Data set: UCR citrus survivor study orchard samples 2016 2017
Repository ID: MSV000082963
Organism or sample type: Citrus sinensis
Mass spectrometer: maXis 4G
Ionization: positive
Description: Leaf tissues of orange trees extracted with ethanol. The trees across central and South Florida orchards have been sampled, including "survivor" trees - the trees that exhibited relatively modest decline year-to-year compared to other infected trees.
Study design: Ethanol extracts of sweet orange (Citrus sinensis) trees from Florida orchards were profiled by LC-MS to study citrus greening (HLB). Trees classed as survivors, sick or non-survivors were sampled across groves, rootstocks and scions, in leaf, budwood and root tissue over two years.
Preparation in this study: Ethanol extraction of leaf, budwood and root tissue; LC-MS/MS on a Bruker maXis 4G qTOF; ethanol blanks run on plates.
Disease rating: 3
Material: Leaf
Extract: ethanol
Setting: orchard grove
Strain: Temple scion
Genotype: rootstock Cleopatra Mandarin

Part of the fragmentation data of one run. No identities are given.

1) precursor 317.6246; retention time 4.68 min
m/z	relative abundance
110.975	323
115.997	226
133.099	206
137.136	252
143.085	258
154.076	252
161.055	213
185.087	213
187.105	239
199.087	297
203.070	219
219.085	226
227.915	264
229.097	419
230.118	206
236.102	226
238.104	316
240.825	239
243.104	355
246.097	206
249.042	239
252.100	658
263.113	219
274.103	271
282.089	1000
283.102	890
291.099	626
294.102	213

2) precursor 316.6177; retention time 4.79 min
m/z	relative abundance
81.035	42
149.059	174
207.085	50
211.084	71
220.091	45
225.079	61
237.081	56
243.093	69
269.107	50
273.085	63
282.093	1000
291.093	119
294.102	128

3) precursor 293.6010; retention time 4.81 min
m/z	relative abundance
95.012	130
123.044	111
147.078	120
155.085	125
167.063	116
171.117	116
197.092	134
206.078	107
209.138	157
211.037	107
213.086	153
219.114	120
224.086	134
250.965	111
257.066	130
259.129	130
260.096	111
263.104	116
269.097	306
273.085	347
275.143	162
275.165	111
275.777	194
281.998	153
282.094	1000
284.094	134
284.804	148
291.098	241

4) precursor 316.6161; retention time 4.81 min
m/z	relative abundance
95.013	80
149.057	44
237.076	51
243.076	43
251.093	65
260.098	105
268.092	41
273.086	83
282.093	1000
284.856	46
285.092	72
291.097	131
294.106	80
305.114	54

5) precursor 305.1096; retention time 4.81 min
m/z	relative abundance
95.011	129
111.982	81
134.058	150
160.096	100
163.032	76
163.147	100
168.059	76
172.111	71
194.059	67
195.068	117
197.104	90
212.022	69
214.122	81
215.084	67
215.100	67
217.051	79
225.078	95
237.084	107
257.862	74
259.097	148
260.096	133
279.278	81
282.089	1000
282.125	86
283.189	74
285.105	76
291.091	167
291.132	76

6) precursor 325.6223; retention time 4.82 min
m/z	relative abundance
107.033	104
126.995	140
130.964	101
136.081	108
145.101	133
163.043	112
172.046	112
179.082	126
192.135	122
197.129	133
214.109	140
218.066	144
225.021	108
229.083	115
241.076	212
250.041	115
257.944	198
259.104	176
263.064	115
282.091	1000
293.083	162
293.328	112
294.103	432
297.120	115
301.083	137
302.091	230
312.058	122
315.072	115

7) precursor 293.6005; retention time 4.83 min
m/z	relative abundance
74.977	103
123.045	111
142.016	103
154.056	99
157.061	87
165.008	91
173.049	111
183.099	111
194.062	115
196.060	134
198.999	107
205.050	103
206.085	91
207.088	99
219.075	158
220.134	91
225.061	111
241.035	154
246.081	115
251.140	95
260.095	130
265.055	130
267.133	99
273.094	142
282.095	1000
282.309	123
283.289	103
291.096	150

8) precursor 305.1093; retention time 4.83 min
m/z	relative abundance
107.069	81
110.996	81
113.056	61
121.031	68
131.969	77
143.075	105
173.051	61
182.131	72
192.078	114
195.047	64
220.097	121
237.076	79
241.785	77
257.078	75
258.100	92
259.064	92
259.095	121
268.098	94
273.091	112
277.113	79
282.092	1000
283.105	112
284.763	83
291.102	129
292.118	64
293.120	79
293.141	68
302.088	129

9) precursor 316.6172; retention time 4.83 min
m/z	relative abundance
95.012	51
149.058	47
237.075	44
264.085	64
268.097	61
269.103	74
273.087	103
282.093	1000
283.098	64
285.093	56
291.093	68
294.102	88
305.109	49

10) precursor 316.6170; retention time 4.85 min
m/z	relative abundance
129.068	41
149.059	58
179.084	50
198.085	43
260.097	51
273.086	115
282.093	1000
285.106	40
291.095	71
294.103	150

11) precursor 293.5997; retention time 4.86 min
m/z	relative abundance
109.063	119
115.049	119
117.064	119
146.989	164
149.038	124
161.095	104
167.085	159
168.093	134
173.096	114
180.099	129
187.012	129
189.087	214
198.899	149
203.081	129
205.122	109
207.063	159
216.087	139
239.094	129
251.069	184
261.927	169
269.073	124
271.125	169
273.087	114
281.118	129
282.090	1000
282.837	219
285.135	144
291.105	119

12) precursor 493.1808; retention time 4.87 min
m/z	relative abundance
116.996	57
128.989	57
159.028	57
171.086	83
196.896	62
233.147	62
244.866	95
246.132	65
250.249	73
259.093	78
265.085	62
272.066	97
319.381	88
333.732	75
367.187	68
376.810	62
385.843	75
403.133	68
403.187	62
417.758	78
418.337	65
429.225	85
436.175	65
466.709	70
471.322	83
473.205	78
490.193	62
493.185	1000

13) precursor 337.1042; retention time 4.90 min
m/z	relative abundance
119.083	69
174.211	69
191.016	63
191.050	74
200.067	74
224.897	66
229.037	71
229.082	116
229.152	84
231.126	61
233.961	100
235.152	63
250.082	66
254.927	63
267.088	90
273.086	137
279.045	71
282.088	150
288.095	74
291.113	69
294.101	206
294.913	71
295.914	63
296.090	71
307.941	92
330.925	66
335.211	66
337.103	1000

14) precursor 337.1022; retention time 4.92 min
m/z	relative abundance
133.062	44
139.997	67
161.130	44
183.032	41
185.098	46
219.071	41
226.082	77
238.086	38
273.086	56
277.941	38
281.063	54
283.322	52
289.896	36
291.139	46
292.120	38
294.009	59
294.090	80
296.110	49
305.085	56
306.080	59
309.993	39
310.066	41
312.926	56
314.929	67
315.928	54
319.147	44
330.921	64
337.104	1000

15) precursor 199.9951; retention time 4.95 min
m/z	relative abundance
97.062	84
105.043	96
113.960	80
115.959	96
138.974	108
140.959	108
152.993	56
157.139	104
157.994	104
158.957	100
174.968	100
175.985	64
176.037	112
176.977	203
177.070	131
194.986	351
195.043	80
196.999	120
198.051	124
199.998	1000

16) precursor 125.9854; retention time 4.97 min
m/z	relative abundance
84.958	1000
93.074	144
102.969	441

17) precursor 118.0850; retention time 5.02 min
m/z	relative abundance
100.111	84
118.087	1000

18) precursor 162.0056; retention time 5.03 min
m/z	relative abundance
79.052	381
81.070	524
96.024	429
115.052	429
119.086	1000
131.048	492
131.089	524
132.008	508
133.098	492
139.977	349
147.988	381
154.037	635

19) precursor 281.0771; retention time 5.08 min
m/z	relative abundance
135.072	256
149.030	512
165.059	605
201.006	442
202.123	581
207.051	442
216.889	349
219.054	372
229.995	605
237.054	395
252.914	558
254.971	884
268.068	1000
268.125	442
269.124	628
270.937	465
279.122	372

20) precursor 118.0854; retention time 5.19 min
m/z	relative abundance
99.078	124
118.085	1000

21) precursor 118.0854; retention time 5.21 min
m/z	relative abundance
97.001	1000

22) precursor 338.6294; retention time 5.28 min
m/z	relative abundance
98.974	335
116.985	232
131.044	114
134.996	500
135.081	192
140.002	143
153.004	154
157.102	125
158.009	217
176.024	440
195.080	116
203.144	147
206.099	125
216.112	359
217.042	114
220.092	170
225.086	125
229.099	292
234.092	342
243.094	417
252.100	125
256.096	134
259.116	116
261.100	114
273.106	337
274.091	136
295.921	118
337.105	1000

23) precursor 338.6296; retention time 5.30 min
m/z	relative abundance
81.032	184
98.973	425
116.985	703
134.996	575
140.003	220
153.004	232
158.013	570
159.077	145
176.022	309
188.114	145
212.079	155
213.078	145
215.101	193
216.112	244
221.095	198
222.089	217
229.100	256
234.089	551
238.105	184
243.097	348
245.129	142
252.099	229
256.081	302
264.100	295
273.106	213
282.107	167
287.074	152
337.104	1000

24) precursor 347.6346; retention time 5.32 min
m/z	relative abundance
84.078	583
130.976	639
131.978	611
134.997	694
145.102	667
153.008	444
173.027	639
177.021	444
178.074	778
183.114	778
191.139	444
211.127	472
219.108	472
227.059	583
244.119	722
252.099	528
255.066	778
260.057	611
278.960	583
283.119	1000
286.038	444
304.924	750
307.148	778
308.898	472
315.097	778
318.164	944
323.078	500
345.136	639

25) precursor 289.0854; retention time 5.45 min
m/z	relative abundance
161.037	57
175.038	91
183.081	43
187.037	55
211.073	92
229.085	280
248.061	62
251.067	138
251.201	72
257.064	303
266.070	978
267.071	45
269.079	57
275.075	1000
276.077	71
278.082	64
285.041	73
287.085	45

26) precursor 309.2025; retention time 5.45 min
m/z	relative abundance
152.028	54
155.082	43
161.034	79
167.085	64
170.043	41
175.038	113
183.080	88
211.071	49
213.053	59
219.044	43
229.088	193
230.089	44
251.063	43
257.064	375
266.070	1000
267.072	59
275.004	41
275.074	913
276.082	63
277.797	40
278.078	128
284.084	52
285.040	49
287.089	74
303.053	179
304.055	76
309.202	803

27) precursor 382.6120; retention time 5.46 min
m/z	relative abundance
161.035	42
170.039	41
175.039	112
187.039	67
211.075	59
229.085	191
230.088	45
248.058	69
257.065	358
266.070	953
267.070	60
275.073	412
276.076	42
285.040	108
303.053	257
304.059	62
321.065	56
362.098	152
371.104	1000
372.106	124
380.108	429

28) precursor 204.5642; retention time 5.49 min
m/z	relative abundance
97.968	114
114.044	134
120.091	199
132.020	139
142.041	139
152.029	343
153.068	164
155.060	139
155.088	139
160.015	468
160.976	164
161.036	492
169.018	184
170.042	403
172.023	418
172.084	129
179.034	154
181.020	159
182.968	134
184.053	388
185.057	194
187.033	139
187.056	174
191.052	144
192.040	751
193.057	1000
202.033	144
202.104	154

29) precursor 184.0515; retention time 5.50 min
m/z	relative abundance
97.966	47
115.030	96
128.065	56
129.068	45
133.044	98
148.031	51
152.028	281
155.083	43
157.069	49
159.968	185
160.986	53
161.036	587
161.211	64
161.934	53
164.040	98
165.072	72
166.957	43
170.039	1000
173.044	122
174.090	58
179.046	646
181.043	56
182.050	382
184.053	169

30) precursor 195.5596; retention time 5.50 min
m/z	relative abundance
128.064	54
133.040	45
143.026	102
152.028	140
155.085	63
161.035	780
162.038	50
165.071	43
170.040	1000
170.119	47
173.046	70
179.046	428
182.048	142
184.051	112
193.056	694

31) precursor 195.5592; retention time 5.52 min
m/z	relative abundance
124.036	52
148.027	63
152.030	118
152.063	63
155.089	57
161.035	922
164.133	52
165.067	41
170.039	1000
173.044	57
174.972	83
179.045	283
180.047	61
180.065	49
182.049	206
183.031	43
184.049	89
188.022	43
189.796	49
191.052	92
193.056	320

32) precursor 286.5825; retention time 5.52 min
m/z	relative abundance
95.083	93
139.022	101
156.082	105
175.036	97
183.076	101
185.059	198
192.961	101
198.969	105
201.088	93
211.045	93
211.069	255
213.053	113
217.991	134
221.197	117
225.030	97
229.084	644
239.026	97
242.997	121
248.054	130
250.906	134
251.918	101
257.052	125
266.068	1000
266.746	101
267.063	113
273.060	166
274.063	113
275.079	826

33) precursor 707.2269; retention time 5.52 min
m/z	relative abundance
213.048	93
251.065	1000
252.066	244
253.064	66
266.059	60
269.079	430
270.077	109
275.069	138
285.039	78
367.176	89
368.880	91
371.110	128
377.174	72
380.116	85
410.842	87
446.872	68
474.807	66
476.142	134
477.141	122
477.183	91
479.087	66
479.142	566
480.153	62
486.141	68
555.789	74
589.875	62
596.793	66
679.406	78

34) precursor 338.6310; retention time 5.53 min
m/z	relative abundance
83.048	69
98.975	160
115.050	73
140.002	98
151.036	88
157.101	67
158.012	215
161.060	96
175.042	110
176.021	344
179.088	85
181.094	79
187.072	67
198.044	88
207.049	94
209.143	67
225.126	81
226.925	71
229.094	108
234.095	210
243.098	171
245.139	90
265.087	92
273.154	69
277.921	71
295.106	96
314.923	85
337.101	1000

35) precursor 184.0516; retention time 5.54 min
m/z	relative abundance
84.957	59
97.965	79
97.986	133
113.972	177
125.989	99
133.031	128
137.019	99
143.990	197
152.031	355
155.058	79
157.135	148
159.923	133
159.970	557
161.035	1000
163.027	103
163.104	118
165.073	138
170.040	705
171.038	94
172.039	108
172.973	153
173.047	207
175.043	133
179.019	118
179.048	409
179.892	89
181.011	123
182.054	222

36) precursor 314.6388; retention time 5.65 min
m/z	relative abundance
84.958	78
85.064	74
105.034	90
125.996	67
149.061	284
168.093	65
184.065	61
206.075	125
217.109	63
218.109	119
219.089	127
219.121	85
221.125	89
227.114	107
231.105	96
240.107	1000
240.827	80
243.117	101
247.095	69
249.113	607
257.076	184
258.078	63
262.105	230
264.958	61
266.139	70
271.113	177
274.116	157
301.924	61

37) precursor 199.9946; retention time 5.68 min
m/z	relative abundance
106.993	92
119.840	143
125.002	304
128.031	235
135.950	212
157.081	106
158.000	203
158.048	134
174.064	92
176.011	106
176.946	69
176.979	244
177.006	78
178.999	134
181.165	74
188.966	97
190.080	180
194.026	92
194.989	203
197.053	124
198.054	143
199.994	1000

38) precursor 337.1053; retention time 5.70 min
m/z	relative abundance
83.050	68
98.984	50
123.118	55
159.043	90
177.136	100
198.137	55
219.171	45
227.087	70
229.083	65
237.013	47
251.901	97
270.917	70
277.909	52
294.873	88
294.904	90
296.919	70
307.906	55
308.108	45
312.036	65
312.926	203
315.107	85
318.910	80
325.095	60
326.917	50
330.704	70
332.917	45
333.081	73
337.103	1000

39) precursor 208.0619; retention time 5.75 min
m/z	relative abundance
114.970	134
117.069	91
125.983	114
135.114	56
143.005	56
146.030	63
147.019	63
152.040	78
153.025	78
161.055	78
163.024	66
163.052	91
168.054	51
170.023	139
174.985	71
176.039	248
177.020	63
181.062	58
182.056	73
183.087	84
184.967	116
185.045	762
194.050	1000
197.057	71
200.043	96
201.048	53
206.063	68
208.059	418

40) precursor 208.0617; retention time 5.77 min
m/z	relative abundance
84.962	48
128.951	45
132.054	40
143.992	62
144.014	85
147.019	80
156.026	100
160.035	60
167.033	77
168.053	53
170.020	129
176.040	214
185.047	957
185.095	55
185.238	57
194.051	1000
195.048	42
196.763	75
197.052	75
197.095	42
198.074	80
199.057	112
199.241	62
200.017	97
200.044	84
201.045	57
206.061	48
208.063	418

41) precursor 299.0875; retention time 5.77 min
m/z	relative abundance
144.058	233
185.101	199
199.082	199
222.035	212
224.096	301
226.064	226
227.038	219
229.047	315
231.066	363
236.046	247
243.061	685
257.029	247
259.101	568
274.080	205
279.057	445
281.054	548
281.080	973
282.075	260
286.137	294
288.087	343
289.086	288
290.062	1000
291.016	281
294.779	205
296.082	842
296.307	233
297.018	274
297.093	240

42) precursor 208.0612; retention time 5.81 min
m/z	relative abundance
114.971	57
122.051	76
125.000	71
125.980	64
146.031	71
147.015	86
149.013	69
150.021	67
156.022	76
169.018	67
171.079	126
176.040	247
176.066	59
179.030	57
182.981	59
184.962	119
185.048	1000
185.189	90
185.220	71
186.964	93
194.048	518
197.048	107
198.022	100
198.065	76
199.070	190
200.042	159
201.036	57
208.061	741

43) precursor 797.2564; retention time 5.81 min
m/z	relative abundance
281.077	1000
282.082	132
299.088	295
416.120	54
536.159	91
536.660	51
539.166	313
540.169	82

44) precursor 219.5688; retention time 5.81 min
m/z	relative abundance
105.033	186
115.117	144
117.157	148
120.078	93
123.023	107
137.983	96
140.047	96
145.102	223
147.116	144
159.109	131
160.117	175
185.044	127
186.046	100
191.177	213
196.036	117
196.054	117
197.053	196
198.037	96
198.060	96
198.959	110
199.071	96
201.170	406
205.045	179
206.059	333
207.044	1000
208.057	309
213.003	113
215.066	107

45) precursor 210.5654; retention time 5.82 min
m/z	relative abundance
88.977	43
143.083	53
143.986	52
152.009	68
167.035	62
169.029	46
170.020	73
176.041	144
178.035	42
179.027	81
181.084	46
182.032	57
185.046	1000
189.873	41
194.011	47
194.052	479
197.056	388
198.111	41
199.004	43
199.061	100
199.138	43
200.044	53
200.061	45
206.057	91
208.061	613
209.064	106

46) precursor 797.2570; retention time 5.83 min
m/z	relative abundance
281.078	1000
282.084	137
299.089	268
539.168	291
540.174	71

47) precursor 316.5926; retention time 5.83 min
m/z	relative abundance
149.059	502
165.067	105
180.949	129
181.089	201
196.111	120
226.128	115
229.043	182
230.084	105
251.116	177
255.066	206
259.064	148
259.117	201
260.081	148
264.073	134
266.097	163
271.093	115
274.893	153
276.098	153
279.015	153
281.045	110
285.036	105
286.941	110
295.164	234
303.088	129
303.987	134
304.883	105
305.086	1000
306.116	110

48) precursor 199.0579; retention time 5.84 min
m/z	relative abundance
78.997	71
115.956	120
120.973	73
128.981	54
133.964	83
139.015	54
140.956	78
152.058	81
156.960	139
158.003	188
168.037	88
174.972	1000
175.974	73
176.011	120
176.980	254
180.950	66
181.064	56
184.967	107
185.039	66
185.137	71
186.050	61
188.047	63
192.982	346
194.029	73
194.054	120
194.990	149
196.098	56
197.057	385

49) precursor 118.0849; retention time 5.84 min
m/z	relative abundance
117.065	85
117.957	70
118.005	133
118.085	1000
118.122	73

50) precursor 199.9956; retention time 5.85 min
m/z	relative abundance
105.071	160
106.991	151
114.964	219
146.069	151
147.079	277
154.040	151
157.959	219
158.002	328
158.969	471
170.028	252
173.974	244
175.969	168
176.019	672
176.079	319
176.980	706
181.003	210
181.985	445
185.046	1000
186.064	193
189.107	277
191.079	244
194.054	311
194.983	597
195.048	151
197.055	706
198.051	260
198.069	210
199.993	782

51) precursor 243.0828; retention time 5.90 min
m/z	relative abundance
85.070	298
113.964	512
128.062	405
131.050	248
131.972	727
135.011	322
137.096	215
143.049	174
153.016	207
169.979	190
172.083	264
173.066	207
175.039	893
185.056	231
187.036	289
189.055	992
193.024	256
199.080	190
201.051	281
203.063	248
215.082	281
217.092	322
221.151	182
227.069	1000
228.077	397
229.952	347
230.064	231
232.078	496
